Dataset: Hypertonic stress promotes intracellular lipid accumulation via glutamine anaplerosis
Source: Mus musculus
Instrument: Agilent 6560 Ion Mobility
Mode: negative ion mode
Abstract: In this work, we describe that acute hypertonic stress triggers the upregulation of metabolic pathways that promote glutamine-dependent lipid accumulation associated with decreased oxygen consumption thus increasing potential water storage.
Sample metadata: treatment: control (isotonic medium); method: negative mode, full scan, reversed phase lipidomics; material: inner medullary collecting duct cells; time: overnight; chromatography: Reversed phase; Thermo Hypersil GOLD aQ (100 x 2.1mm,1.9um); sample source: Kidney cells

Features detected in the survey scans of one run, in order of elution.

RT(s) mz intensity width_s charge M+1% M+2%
283 296.998 8.0e3 25 - - -
283 477.018 7.7e3 90 - - -
284 287.001 8.0e3 49 - - -
287 464.279 9.9e3 14 - - -
287 269.000 9.0e3 19 - - -
287 650.402 8.1e3 12 - - -
288 487.019 8.8e3 89 - - -
288 146.966 7.8e3 30 - - -
288 367.008 7.5e3 75 - - -
289 437.016 8.9e3 39 - - -
289 497.021 8.1e3 61 - - -
289 451.009 7.8e3 18 - - -
291 281.000 1.0e4 43 - - -
291 363.008 7.9e3 47 - - -
291 273.010 7.9e3 40 - - -
293 242.991 8.9e3 8 - - -
294 254.988 8.9e3 20 - - -
294 387.014 8.2e3 91 - - -
296 488.359 8.7e3 10 - - -
297 512.336 1.0e4 10 - - -
299 997.624 1.0e4 10 1 62 -
300 608.318 1.5e4 10 1 36 -
300 557.322 1.2e4 11 1 36 -
303 1023.640 8.4e3 18 1 61 -
306 973.625 1.6e4 13 1 57 -
306 339.290 1.0e4 18 - - -
308 623.320 1.8e4 24 1 42 -
310 641.377 2.1e4 12 1 32 -
310 512.363 2.0e4 10 - - -
310 1100.774 1.3e4 8 - - -
310 999.640 1.3e4 18 1 58 -
310 1030.684 1.0e4 8 1 66 -
310 535.306 8.8e3 20 - - -
311 634.335 9.6e3 14 1 52 -
311 571.376 8.0e3 11 - - -
312 1087.693 1.9e4 9 1 60 28
312 590.376 1.3e4 11 1 39 -
312 508.333 9.6e3 14 - - -
312 1623.125 8.5e3 6 1 89 -
315 242.988 8.5e3 40 - - -
316 1013.728 1.9e4 9 1 56 -
316 423.384 1.8e4 15 1 37 -
318 387.018 8.0e3 7 - - -
319 516.310 1.3e4 22 1 40 -
319 664.418 1.3e4 10 1 40 -
320 964.638 2.2e4 8 1 58 -
320 271.228 1.4e4 9 - - -
320 971.681 1.1e4 7 1 50 -
320 553.324 1.0e4 10 - - -
321 957.596 1.3e4 9 1 54 -
321 546.281 1.1e4 12 - - -
321 419.014 7.6e3 45 - - -
322 369.300 9.1e3 12 - - -
323 325.001 8.8e3 118 - - -
323 135.031 8.7e3 14 - - -
324 242.989 8.5e3 4 - - -
324 254.987 7.9e3 14 - - -
325 487.310 1.2e4 6 - - -
325 417.012 7.9e3 120 - - -
325 361.010 7.9e3 26 - - -
325 532.344 7.7e3 14 - - -
326 267.004 8.4e3 18 - - -
328 303.005 8.3e3 34 - - -
328 483.017 7.9e3 54 - - -
329 537.327 8.0e3 9 - - -
330 297.001 7.9e3 57 - - -
330 279.003 7.7e3 80 - - -
331 399.012 7.6e3 74 - - -
331 337.000 7.5e3 4 - - -
332 594.343 1.1e4 10 - - -
333 281.001 9.4e3 13 - - -
334 1007.702 2.2e4 8 1 50 18
335 543.341 8.0e3 10 - - -
337 917.635 1.4e4 9 1 58 -
337 491.323 1.4e4 10 - - -
337 387.015 8.1e3 41 - - -
340 694.429 1.1e4 16 1 52 -
340 563.343 1.0e4 12 - - -
340 873.573 8.5e3 7 - - -
340 363.008 8.4e3 47 - - -
341 600.386 1.5e4 11 1 37 -
341 490.329 7.8e3 11 - - -
343 435.012 7.5e3 19 - - -
345 618.377 1.2e4 23 1 44 -
345 336.998 8.1e3 9 - - -
345 466.294 1.6e4 9 1 34 -
346 580.361 1.2e4 12 - - -
346 301.005 9.6e3 89 - - -
346 257.003 7.9e3 107 - - -
347 273.012 8.6e3 30 - - -
347 381.008 8.2e3 82 - - -
348 517.336 9.2e3 16 - - -
348 512.332 9.1e3 9 - - -
348 274.998 8.3e3 47 - - -
348 369.006 8.1e3 9 - - -
349 299.003 8.3e3 32 - - -
349 367.009 8.3e3 43 - - -
349 435.287 7.7e3 10 - - -
349 267.001 7.5e3 8 - - -
351 379.008 8.5e3 80 - - -
352 511.304 2.2e4 10 - - -
352 242.990 9.7e3 31 - - -
352 473.014 7.8e3 41 - - -
352 443.019 7.8e3 25 - - -
353 227.201 1.2e4 9 - - -
353 481.017 8.2e3 94 - - -
353 659.033 7.8e3 46 - - -
353 377.011 7.8e3 31 - - -
354 623.416 1.3e4 9 1 43 -
354 401.008 9.4e3 21 - - -
354 264.991 9.3e3 29 - - -
354 229.196 7.9e3 6 - - -
354 283.003 7.7e3 116 - - -
355 449.312 1.1e4 9 - - -
355 471.016 8.5e3 145 - - -
355 395.219 7.8e3 8 - - -
355 250.994 7.8e3 11 - - -
356 254.988 8.6e3 41 - - -
356 469.019 8.6e3 56 - - -
357 369.002 8.8e3 43 - - -
358 276.997 9.0e3 71 - - -
358 397.013 8.3e3 52 - - -
358 297.001 8.0e3 19 - - -
358 284.998 7.5e3 8 - - -
359 389.009 8.3e3 129 - - -
359 230.987 8.3e3 50 - - -
361 262.993 7.8e3 15 - - -
362 241.008 1.1e4 60 - - -
362 433.014 9.7e3 85 - - -
362 367.012 8.3e3 16 - - -
362 369.008 8.2e3 9 - - -
363 585.026 7.7e3 144 - - -
364 537.319 1.6e4 17 - - -
364 994.936 1.1e4 22 - - -
364 435.013 9.2e3 100 - - -
364 352.195 8.2e3 5 - - -
364 513.018 8.0e3 16 - - -
365 453.394 1.2e4 24 - - -
365 451.016 9.4e3 109 - - -
365 531.021 8.9e3 94 - - -
365 367.006 8.7e3 16 - - -
365 231.004 7.9e3 48 - - -
365 299.259 7.9e3 24 - - -
367 475.327 9.6e3 9 - - -
367 477.342 8.2e3 7 - - -
368 313.005 8.4e3 49 - - -
369 431.013 9.0e3 38 - - -
369 285.000 8.6e3 82 - - -
369 429.016 8.5e3 88 - - -
369 459.017 7.8e3 82 - - -
370 329.005 8.5e3 68 - - -
371 363.008 9.8e3 23 - - -
371 381.011 9.2e3 16 - - -
371 395.011 8.8e3 90 - - -
371 359.003 8.7e3 54 - - -
371 335.005 8.6e3 51 - - -
371 283.002 8.6e3 8 - - -
371 264.991 8.2e3 21 - - -
371 609.029 7.8e3 142 - - -
371 585.022 7.6e3 7 - - -
372 540.365 1.3e4 11 1 45 -
372 371.219 1.1e4 9 - - -
372 317.004 9.5e3 70 - - -
372 477.019 8.9e3 90 - - -
372 447.018 8.8e3 39 - - -
372 231.000 8.6e3 16 - - -
372 411.013 7.9e3 138 - - -
372 495.025 7.7e3 9 - - -
373 565.025 8.2e3 44 - - -
373 173.045 7.9e3 36 - - -
374 381.337 1.6e4 12 - - -
374 585.351 1.1e4 12 - - -
374 298.994 8.4e3 9 - - -
374 325.003 8.1e3 38 - - -
374 439.013 8.1e3 119 - - -
374 263.003 7.6e3 19 - - -
375 1091.724 2.1e4 8 1 62 -
375 636.349 1.4e4 10 1 40 -
375 315.006 7.9e3 50 - - -
377 596.360 8.1e3 6 - - -
378 549.363 1.2e4 11 - - -
378 450.299 1.1e4 11 - - -
379 230.987 8.0e3 5 - - -
380 254.994 8.0e3 8 - - -
381 1003.671 1.5e4 9 1 61 -
381 359.005 8.2e3 20 - - -
381 295.002 7.7e3 4 - - -
382 231.004 8.7e3 5 - - -
382 216.991 7.8e3 224 - - -
383 286.994 1.0e4 18 - - -
383 363.011 8.1e3 18 - - -
383 561.031 8.0e3 12 - - -
384 254.987 8.3e3 17 - - -
385 534.356 1.2e4 12 1 35 -
385 1029.687 1.0e4 9 1 52 -
385 595.028 8.2e3 91 - - -
387 381.008 9.5e3 31 - - -
390 291.232 2.2e4 7 - - -
390 411.348 1.1e4 13 - - -
390 292.999 8.3e3 90 - - -
390 305.007 7.8e3 12 - - -
390 429.283 7.6e3 17 - - -
391 719.564 2.2e4 7 1 38 -
391 692.450 9.5e3 9 - - -
393 1044.932 9.9e3 34 - - -
393 337.008 9.0e3 44 - - -
393 303.002 8.4e3 54 - - -
394 354.302 1.1e4 8 - - -
394 299.002 9.3e3 17 - - -
394 403.013 9.0e3 66 - - -
394 231.004 8.9e3 13 - - -
395 361.009 9.4e3 106 - - -
395 304.997 8.7e3 19 - - -
395 297.002 8.4e3 41 - - -
395 244.999 8.0e3 56 - - -
396 543.026 7.9e3 97 - - -
397 286.999 1.2e4 84 - - -
397 615.031 8.2e3 94 - - -
398 353.007 9.6e3 102 - - -
401 273.011 9.6e3 6 - - -
401 299.259 9.1e3 11 - - -
402 269.002 1.1e4 108 - - -
402 650.402 8.2e3 9 - - -
402 299.004 7.6e3 15 - - -
403 367.010 9.8e3 34 - - -
403 276.996 9.5e3 16 - - -
403 337.009 9.0e3 23 - - -
404 267.000 9.3e3 24 - - -
405 445.317 1.0e4 10 - - -
405 283.003 8.8e3 39 - - -
406 281.000 1.1e4 104 - - -
406 595.023 8.1e3 14 - - -
407 620.392 1.5e4 12 1 42 -
407 369.004 1.0e4 42 - - -
407 325.003 8.1e3 11 - - -
407 595.029 7.6e3 24 - - -
408 267.232 1.2e4 8 - - -
408 387.014 8.9e3 47 - - -
408 371.009 8.3e3 43 - - -
408 295.005 7.7e3 15 - - -
409 254.988 9.5e3 25 - - -
409 431.012 9.3e3 49 - - -
409 329.005 8.5e3 26 - - -
411 273.013 9.9e3 7 - - -
411 313.005 8.4e3 41 - - -
412 609.029 8.3e3 54 - - -
413 335.005 8.4e3 53 - - -
414 345.009 8.6e3 139 - - -
416 244.997 8.7e3 7 - - -
416 365.012 8.3e3 117 - - -
416 219.004 7.9e3 40 - - -
417 437.303 1.4e4 9 1 28 -
417 475.019 8.2e3 145 - - -
418 242.992 9.0e3 15 - - -
419 273.009 1.0e4 43 - - -
419 267.005 7.9e3 7 - - -
421 439.012 8.0e3 9 - - -
422 541.024 7.6e3 185 - - -
423 315.004 8.3e3 25 - - -
424 333.009 9.6e3 172 - - -
424 304.997 8.9e3 12 - - -
424 305.020 7.6e3 12 - - -
425 580.397 7.9e3 10 - - -
427 264.991 1.0e4 99 - - -
427 230.988 8.5e3 45 - - -
428 263.003 8.5e3 57 - - -
429 276.998 9.6e3 40 - - -
430 317.003 9.4e3 37 - - -
430 337.000 8.7e3 12 - - -
430 212.997 8.0e3 106 - - -
430 220.985 7.6e3 154 - - -
431 296.998 8.5e3 6 - - -
431 244.997 8.2e3 12 - - -
431 441.012 8.2e3 65 - - -
432 304.999 9.0e3 6 - - -
432 231.004 8.9e3 34 - - -
432 305.020 7.8e3 6 - - -
433 254.997 8.7e3 14 - - -
434 299.004 9.1e3 13 - - -
434 638.576 8.3e3 6 - - -
435 401.013 1.1e4 7 - - -
435 415.287 7.8e3 7 - - -
438 297.003 8.6e3 14 - - -
438 411.347 8.2e3 32 - - -
438 315.009 7.7e3 11 - - -
439 355.284 9.2e3 42 - - -
439 383.316 7.7e3 6 - - -
440 297.151 8.3e3 11 - - -
440 313.237 7.9e3 88 - - -
440 257.139 7.8e3 205 - - -
441 551.466 8.1e3 30 - - -
441 491.281 7.6e3 14 - - -
442 369.008 1.1e4 47 - - -
442 293.248 8.7e3 5 - - -
445 146.966 1.6e4 75 - - -
445 399.012 1.1e4 103 - - -
445 691.605 8.9e3 5 - - -
445 457.016 8.8e3 109 - - -
446 361.012 9.8e3 9 - - -
446 305.007 9.8e3 21 - - -
446 335.001 9.1e3 12 - - -
447 287.002 9.7e3 11 - - -
447 509.022 9.6e3 188 - - -
447 331.004 9.6e3 131 - - -
447 337.006 9.4e3 28 - - -
447 267.001 8.9e3 40 - - -
447 245.001 8.3e3 28 - - -
447 315.004 8.2e3 12 - - -
448 459.019 1.0e4 36 - - -
448 521.022 8.8e3 65 - - -
448 303.005 8.5e3 25 - - -
449 483.018 1.1e4 128 - - -
449 473.016 9.9e3 139 - - -
449 285.000 9.7e3 71 - - -
449 571.027 8.5e3 107 - - -
449 279.004 8.2e3 50 - - -
450 329.160 1.0e4 28 - - -
450 653.035 1.0e4 328 - - -
450 345.155 9.7e3 24 - - -
450 441.013 9.5e3 50 - - -
450 753.042 9.4e3 210 - - -
450 415.232 9.0e3 36 - - -
450 871.051 8.4e3 75 - - -
450 439.014 8.3e3 49 - - -
450 481.425 8.3e3 63 - - -
451 173.045 1.4e4 27 - - -
451 139.007 1.4e4 24 - - -
451 287.116 1.1e4 25 - - -
451 155.071 1.0e4 32 - - -
451 339.199 1.0e4 12 - - -
451 357.189 9.5e3 32 - - -
451 381.175 9.1e3 6 - - -
451 327.170 8.6e3 4 - - -
451 843.050 8.6e3 80 - - -
451 505.263 8.2e3 26 - - -
451 487.252 7.8e3 6 - - -
451 439.378 7.5e3 22 - - -
452 265.147 1.7e4 9 - - -
452 297.153 1.6e4 10 - - -
452 299.259 1.4e4 9 - - -
452 788.543 1.4e4 32 1 56 -
452 459.228 1.2e4 26 - - -
452 489.273 1.2e4 11 - - -
452 994.588 1.1e4 7 1 65 -
452 309.002 1.1e4 20 - - -
452 387.201 1.1e4 26 - - -
452 381.009 1.1e4 92 - - -
452 431.227 1.1e4 27 - - -
452 403.196 1.1e4 26 - - -
452 666.510 1.1e4 11 1 62 -
452 345.010 1.1e4 30 - - -
452 679.035 1.0e4 110 - - -
452 185.081 9.7e3 32 - - -
452 1094.929 9.6e3 93 - - -
452 317.160 9.6e3 35 - - -
452 315.144 9.5e3 28 - - -
452 535.021 9.4e3 86 - - -
452 621.033 8.9e3 127 - - -
452 139.076 8.6e3 23 - - -
452 245.102 8.6e3 31 - - -
452 359.169 8.5e3 24 - - -
452 299.149 8.2e3 32 - - -
452 731.040 8.2e3 136 - - -
452 341.183 8.2e3 19 - - -
452 475.255 8.0e3 10 - - -
452 405.212 7.9e3 9 - - -
453 551.380 1.3e4 9 - - -
453 373.185 1.1e4 25 - - -
453 445.016 1.0e4 209 - - -
453 419.014 1.0e4 146 - - -
453 127.040 9.9e3 31 - - -
453 111.045 9.6e3 28 - - -
453 231.087 9.5e3 27 - - -
453 813.047 9.0e3 195 - - -
453 445.243 8.6e3 28 - - -
453 129.975 8.5e3 21 - - -
453 697.038 8.5e3 182 - - -
453 293.176 7.9e3 20 - - -
453 461.237 7.8e3 28 - - -
453 553.027 7.7e3 13 - - -
453 251.006 7.6e3 21 - - -
454 669.457 1.1e4 7 - - -
454 411.013 9.8e3 79 - - -
454 461.015 9.4e3 15 - - -
454 491.019 9.3e3 163 - - -
454 689.037 9.2e3 185 - - -
454 795.045 8.0e3 141 - - -
454 273.097 7.9e3 21 - - -
454 497.421 7.7e3 11 - - -
455 799.047 8.1e3 212 - - -
455 129.055 7.6e3 11 - - -
456 727.038 8.5e3 109 - - -
457 335.005 9.6e3 20 - - -
457 851.050 8.3e3 159 - - -
457 158.977 7.7e3 18 - - -
458 319.264 1.6e4 7 - - -
458 313.006 9.4e3 51 - - -
458 637.032 9.1e3 188 - - -
458 681.035 8.8e3 68 - - -
458 365.012 8.1e3 45 - - -
